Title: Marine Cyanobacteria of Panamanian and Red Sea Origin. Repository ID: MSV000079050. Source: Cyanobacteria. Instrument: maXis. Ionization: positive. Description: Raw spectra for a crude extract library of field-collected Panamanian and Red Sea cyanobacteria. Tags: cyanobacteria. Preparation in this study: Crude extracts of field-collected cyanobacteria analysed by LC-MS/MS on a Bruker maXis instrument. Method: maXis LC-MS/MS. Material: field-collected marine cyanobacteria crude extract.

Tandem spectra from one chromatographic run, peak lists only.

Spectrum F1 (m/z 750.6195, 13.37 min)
mz_array = [750.623, 748.601, 747.577, 746.592, 709.375, 501.411, 500.384, 488.393, 236.150, 144.103];
intensity_array = [999, 235, 244, 220, 191, 187, 181, 262, 218, 184];

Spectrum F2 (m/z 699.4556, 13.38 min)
mz_array = [699.460, 697.626, 697.454, 696.610, 456.366, 434.306, 433.304, 323.143, 290.145, 289.141];
intensity_array = [999, 69, 56, 55, 48, 139, 559, 62, 141, 803];

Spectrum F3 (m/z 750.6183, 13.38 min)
mz_array = [750.621, 748.638, 748.581, 747.576, 711.391, 709.375, 500.394, 498.378, 488.393, 236.145];
intensity_array = [999, 155, 116, 95, 131, 363, 269, 136, 161, 129];

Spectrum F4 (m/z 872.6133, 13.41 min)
mz_array = [872.621, 870.595, 816.556, 815.562, 595.261, 594.281, 593.270, 592.284, 323.115, 259.097];
intensity_array = [999, 547, 137, 130, 108, 183, 369, 174, 274, 101];

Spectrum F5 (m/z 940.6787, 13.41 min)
mz_array = [940.684, 937.688, 880.668, 831.568, 829.566, 507.283, 394.179, 392.170, 374.158, 122.097];
intensity_array = [999, 87, 131, 100, 131, 91, 90, 93, 85, 114];

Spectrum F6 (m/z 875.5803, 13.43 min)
mz_array = [875.582, 873.621, 872.619, 815.562, 593.270, 362.159, 325.123, 323.111, 305.100, 259.096];
intensity_array = [999, 269, 663, 183, 140, 168, 118, 378, 305, 123];

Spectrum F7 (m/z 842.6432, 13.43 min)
mz_array = [842.649, 840.616, 734.482, 733.485, 730.526, 682.638, 673.464, 561.338, 297.095, 279.086];
intensity_array = [999, 353, 124, 387, 138, 179, 125, 147, 181, 155];

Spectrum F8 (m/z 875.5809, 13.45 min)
mz_array = [875.585, 873.623, 872.620, 816.563, 815.561, 324.118, 323.114, 305.099, 277.103, 259.095];
intensity_array = [999, 390, 526, 105, 95, 107, 136, 150, 119, 96];

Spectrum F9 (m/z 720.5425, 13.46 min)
mz_array = [720.543, 608.413, 564.423, 496.291, 488.395, 474.376, 324.146, 278.143, 236.149, 234.143];
intensity_array = [999, 208, 115, 251, 113, 138, 190, 234, 251, 187];

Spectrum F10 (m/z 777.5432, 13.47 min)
mz_array = [777.548, 775.620, 775.534, 774.612, 717.539, 695.515, 664.412, 285.096, 267.086, 221.080];
intensity_array = [999, 207, 892, 192, 172, 105, 125, 113, 277, 126];

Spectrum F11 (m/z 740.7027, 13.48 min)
mz_array = [740.705, 738.687, 738.624, 736.591, 633.436, 521.301, 489.398, 474.379, 239.053, 146.115];
intensity_array = [999, 395, 339, 164, 407, 276, 180, 227, 164, 178];

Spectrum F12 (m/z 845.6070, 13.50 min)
mz_array = [845.616, 843.649, 842.654, 786.597, 785.595, 734.493, 733.485, 673.467, 297.098, 279.087];
intensity_array = [999, 116, 185, 61, 120, 106, 102, 67, 61, 137];

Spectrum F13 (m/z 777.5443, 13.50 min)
mz_array = [777.550, 775.624, 775.535, 774.628, 664.411, 497.312, 285.103, 267.086, 249.075, 239.092];
intensity_array = [999, 109, 345, 80, 62, 140, 53, 74, 95, 58];

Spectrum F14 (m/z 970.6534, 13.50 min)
mz_array = [970.664, 968.703, 910.638, 690.411, 418.189, 373.190, 354.180, 351.106, 261.119, 146.118];
intensity_array = [999, 116, 140, 92, 127, 91, 104, 96, 82, 165];

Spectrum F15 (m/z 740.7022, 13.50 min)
mz_array = [740.710, 738.621, 737.609, 736.603, 633.436, 521.313, 474.378, 331.201, 257.067, 239.057];
intensity_array = [999, 583, 248, 439, 262, 233, 277, 227, 222, 206];

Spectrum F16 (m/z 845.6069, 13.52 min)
mz_array = [845.617, 843.656, 842.651, 786.598, 785.592, 733.491, 673.469, 279.087, 235.098, 207.102];
intensity_array = [999, 80, 115, 63, 95, 116, 94, 160, 62, 55];

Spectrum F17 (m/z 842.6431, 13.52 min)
mz_array = [842.649, 786.597, 785.591, 733.491, 730.528, 673.469, 297.100, 279.088, 235.098, 207.103];
intensity_array = [999, 330, 467, 503, 222, 307, 275, 955, 289, 190];

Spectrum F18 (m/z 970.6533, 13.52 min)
mz_array = [970.666, 910.643, 436.193, 418.185, 401.182, 400.174, 372.195, 351.109, 221.082, 146.118];
intensity_array = [999, 80, 70, 170, 70, 131, 71, 71, 63, 295];

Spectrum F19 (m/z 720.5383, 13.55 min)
mz_array = [720.539, 718.729, 608.419, 497.300, 496.291, 488.395, 460.364, 324.136, 278.138, 236.150];
intensity_array = [999, 123, 360, 130, 133, 158, 119, 191, 135, 133];

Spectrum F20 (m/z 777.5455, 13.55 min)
mz_array = [777.549, 775.620, 775.540, 774.591, 695.517, 664.416, 497.309, 313.272, 267.089, 221.083];
intensity_array = [999, 120, 108, 161, 77, 71, 163, 79, 96, 95];

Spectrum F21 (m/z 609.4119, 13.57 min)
mz_array = [609.411, 607.455, 606.890, 442.222, 441.227, 369.201];
intensity_array = [999, 78, 57, 38, 40, 42];

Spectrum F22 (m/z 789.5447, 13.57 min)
mz_array = [789.545, 787.592, 787.034, 786.579, 785.559, 678.443, 677.426, 674.445, 279.085, 235.101];
intensity_array = [999, 220, 79, 278, 79, 174, 199, 75, 129, 83];

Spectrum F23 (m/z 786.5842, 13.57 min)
mz_array = [786.579, 784.573, 783.582, 695.527, 678.444, 677.418, 618.394, 505.279, 279.084, 235.094];
intensity_array = [999, 457, 189, 193, 344, 395, 184, 209, 246, 249];

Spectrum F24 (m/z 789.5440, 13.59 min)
mz_array = [789.547, 787.587, 786.580, 730.528, 729.530, 678.438, 677.426, 674.461, 565.295, 279.088];
intensity_array = [999, 154, 155, 60, 56, 45, 197, 55, 53, 174];

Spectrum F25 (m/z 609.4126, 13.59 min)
mz_array = [609.416, 607.487, 607.397, 606.419, 593.543, 311.297];
intensity_array = [999, 151, 42, 119, 46, 40];

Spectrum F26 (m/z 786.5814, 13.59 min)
mz_array = [786.580, 783.608, 782.587, 729.528, 677.421, 673.464, 617.414, 297.098, 279.084, 235.094];
intensity_array = [999, 135, 141, 323, 311, 134, 144, 178, 502, 131];

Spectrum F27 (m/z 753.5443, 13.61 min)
mz_array = [753.550, 751.630, 750.621, 750.563, 749.598, 712.383, 709.378, 500.396, 488.389, 236.148];
intensity_array = [999, 113, 191, 44, 46, 53, 72, 59, 60, 57];

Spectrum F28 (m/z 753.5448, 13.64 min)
mz_array = [753.548, 751.627, 751.574, 750.623, 709.375, 500.395, 498.373, 497.317, 423.272, 236.150];
intensity_array = [999, 47, 104, 138, 36, 54, 35, 34, 43, 35];

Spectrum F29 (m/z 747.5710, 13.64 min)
mz_array = [747.575, 745.551, 743.578, 743.530, 709.375, 636.450, 635.449, 488.394, 484.362, 401.283];
intensity_array = [999, 189, 60, 54, 83, 138, 246, 67, 56, 86];

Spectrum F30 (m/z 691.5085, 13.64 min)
mz_array = [691.512, 689.494, 580.384, 579.389, 578.368, 577.370, 533.431, 487.239, 467.259, 465.242];
intensity_array = [999, 224, 107, 236, 43, 57, 45, 43, 60, 50];

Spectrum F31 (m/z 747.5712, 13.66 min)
mz_array = [747.572, 745.561, 745.550, 709.379, 636.449, 635.450, 633.425, 523.325, 434.308, 433.308];
intensity_array = [999, 81, 144, 167, 161, 279, 120, 128, 63, 86];

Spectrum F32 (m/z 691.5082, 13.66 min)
mz_array = [691.507, 689.498, 581.381, 580.389, 579.391, 577.368, 468.259, 465.246, 343.191, 108.079];
intensity_array = [999, 339, 60, 122, 131, 60, 78, 127, 65, 57];

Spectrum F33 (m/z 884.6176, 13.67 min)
mz_array = [884.621, 882.606, 881.927, 881.596, 824.597, 773.507, 772.501, 712.472, 374.163, 328.159];
intensity_array = [999, 95, 101, 90, 135, 85, 89, 100, 144, 96];

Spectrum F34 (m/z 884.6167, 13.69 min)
mz_array = [884.620, 882.590, 882.260, 881.926, 881.594, 824.600, 773.503, 772.488, 712.472, 374.158];
intensity_array = [999, 170, 156, 271, 158, 214, 129, 119, 117, 183];

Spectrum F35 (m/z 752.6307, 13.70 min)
mz_array = [752.639, 750.621, 750.499, 749.583, 748.581, 710.386, 709.374, 645.460, 500.398, 488.401];
intensity_array = [443, 999, 296, 352, 572, 291, 321, 279, 347, 263];

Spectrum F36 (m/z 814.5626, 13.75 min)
mz_array = [812.295, 810.545, 746.564, 707.531, 706.505, 663.562, 662.538, 550.403, 547.352, 166.094];
intensity_array = [505, 999, 483, 724, 966, 900, 472, 790, 626, 626];

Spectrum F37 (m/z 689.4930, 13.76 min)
mz_array = [689.498, 687.468, 580.386, 579.392, 578.380, 577.371, 466.256, 465.249, 447.238, 353.116];
intensity_array = [999, 87, 83, 85, 110, 468, 89, 221, 106, 102];

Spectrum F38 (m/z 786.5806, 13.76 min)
mz_array = [786.591, 784.199, 729.530, 677.424, 673.457, 297.096, 280.089, 279.087, 261.075, 233.082];
intensity_array = [98, 115, 310, 153, 96, 284, 144, 999, 215, 215];

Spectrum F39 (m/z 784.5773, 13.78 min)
mz_array = [782.596, 730.530, 729.525, 298.105, 297.098, 279.088, 261.080, 251.090, 233.081, 187.076];
intensity_array = [180, 184, 222, 179, 444, 999, 340, 414, 361, 175];

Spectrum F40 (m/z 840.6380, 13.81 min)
mz_array = [785.596, 733.487, 673.470, 297.097, 279.088, 261.076, 235.100, 233.081, 217.087, 189.088];
intensity_array = [365, 253, 328, 715, 999, 505, 212, 304, 233, 205];

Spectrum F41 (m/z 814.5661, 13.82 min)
mz_array = [814.575, 707.544, 706.523, 662.545, 591.386, 550.408, 468.319, 317.901, 157.097, 140.076];
intensity_array = [999, 307, 629, 580, 283, 322, 297, 302, 278, 297];

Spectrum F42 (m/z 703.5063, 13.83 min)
mz_array = [703.512, 701.545, 701.472, 700.653, 592.388, 591.387, 479.261, 461.260, 236.157, 164.096];
intensity_array = [999, 71, 84, 70, 68, 296, 157, 103, 83, 337];

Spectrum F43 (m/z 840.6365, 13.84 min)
mz_array = [838.544, 785.589, 733.480, 673.464, 409.217, 297.097, 279.086, 261.076, 251.090, 233.083];
intensity_array = [89, 367, 195, 106, 132, 309, 999, 167, 120, 258];

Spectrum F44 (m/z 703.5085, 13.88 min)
mz_array = [703.513, 593.395, 592.393, 591.386, 535.323, 481.270, 480.267, 479.260, 461.256, 164.092];
intensity_array = [999, 26, 105, 294, 24, 14, 37, 92, 21, 43];

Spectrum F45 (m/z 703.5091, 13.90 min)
mz_array = [703.513, 701.535, 593.392, 592.387, 591.388, 535.321, 480.264, 479.262, 461.252, 164.094];
intensity_array = [999, 13, 25, 147, 350, 14, 18, 115, 23, 20];

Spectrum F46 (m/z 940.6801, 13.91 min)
mz_array = [940.683, 935.689, 919.788, 880.657, 829.556, 828.555, 374.162, 329.157, 324.720, 193.153];
intensity_array = [999, 94, 76, 106, 105, 108, 254, 77, 80, 74];

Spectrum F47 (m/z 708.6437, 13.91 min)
mz_array = [708.653, 706.723, 706.522, 705.516, 704.517, 594.387, 592.386, 474.379, 413.312, 282.281];
intensity_array = [237, 157, 371, 999, 720, 130, 101, 132, 98, 187];

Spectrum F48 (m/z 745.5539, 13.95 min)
mz_array = [745.561, 743.376, 709.375, 635.449, 634.434, 633.434, 521.301, 486.375, 377.315, 236.156];
intensity_array = [999, 90, 155, 128, 158, 311, 109, 141, 132, 116];

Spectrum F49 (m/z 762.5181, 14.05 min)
mz_array = [760.607, 664.459, 663.453, 607.392, 551.326, 499.386, 498.381, 496.268, 495.266, 236.148];
intensity_array = [738, 380, 999, 190, 454, 212, 718, 312, 670, 332];

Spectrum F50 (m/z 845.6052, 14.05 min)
mz_array = [845.614, 785.581, 733.495, 674.490, 297.098, 280.089, 279.088, 251.090, 186.128, 185.110];
intensity_array = [999, 132, 74, 73, 282, 79, 391, 117, 88, 138];

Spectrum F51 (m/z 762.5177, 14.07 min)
mz_array = [760.604, 664.458, 663.452, 551.327, 499.384, 498.378, 496.269, 495.267, 439.202, 236.150];
intensity_array = [999, 383, 874, 452, 333, 354, 247, 680, 201, 233];

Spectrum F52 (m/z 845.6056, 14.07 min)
mz_array = [845.610, 843.513, 297.095, 279.086, 243.158, 189.141, 186.130, 185.106, 184.173, 184.113];
intensity_array = [999, 113, 152, 523, 75, 79, 173, 125, 93, 84];

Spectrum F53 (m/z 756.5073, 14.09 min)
mz_array = [756.512, 686.438, 663.451, 647.453, 499.382, 498.384, 495.267, 480.369, 236.150, 94.064];
intensity_array = [551, 250, 516, 247, 639, 999, 513, 481, 239, 924];

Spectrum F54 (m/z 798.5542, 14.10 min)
mz_array = [664.466, 663.471, 663.435, 552.337, 496.277, 137.111, 136.112, 134.096, 121.091, 107.073];
intensity_array = [77, 65, 59, 68, 59, 332, 999, 125, 78, 64];

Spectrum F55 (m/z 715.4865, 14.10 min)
mz_array = [715.492, 713.603, 712.601, 423.316, 339.176, 338.173, 337.163, 305.139, 296.861, 159.118];
intensity_array = [819, 86, 128, 101, 101, 364, 999, 90, 89, 84];

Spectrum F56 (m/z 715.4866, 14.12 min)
mz_array = [715.491, 713.617, 713.546, 713.358, 712.602, 475.382, 338.164, 337.163, 305.133, 236.148];
intensity_array = [999, 91, 97, 87, 101, 95, 219, 815, 62, 83];

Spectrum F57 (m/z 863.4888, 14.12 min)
mz_array = [863.490, 861.621, 860.638, 685.442, 607.254, 583.249, 202.182, 201.074, 198.126, 197.109];
intensity_array = [999, 138, 114, 146, 180, 156, 118, 119, 133, 95];

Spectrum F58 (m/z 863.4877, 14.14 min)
mz_array = [863.489, 861.477, 859.641, 607.247, 585.254, 584.250, 583.248, 270.989, 201.076, 197.107];
intensity_array = [999, 135, 98, 186, 62, 84, 180, 79, 96, 71];

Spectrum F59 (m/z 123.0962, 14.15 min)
mz_array = [123.098, 121.088, 120.078, 118.085, 108.077, 107.071, 106.064, 103.954, 92.049];
intensity_array = [247, 284, 109, 125, 182, 999, 637, 86, 144];

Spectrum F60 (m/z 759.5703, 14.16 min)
mz_array = [759.571, 648.452, 647.446, 536.331, 535.321, 517.315, 499.383, 498.379, 480.370, 236.148];
intensity_array = [999, 99, 348, 48, 218, 42, 58, 281, 50, 57];
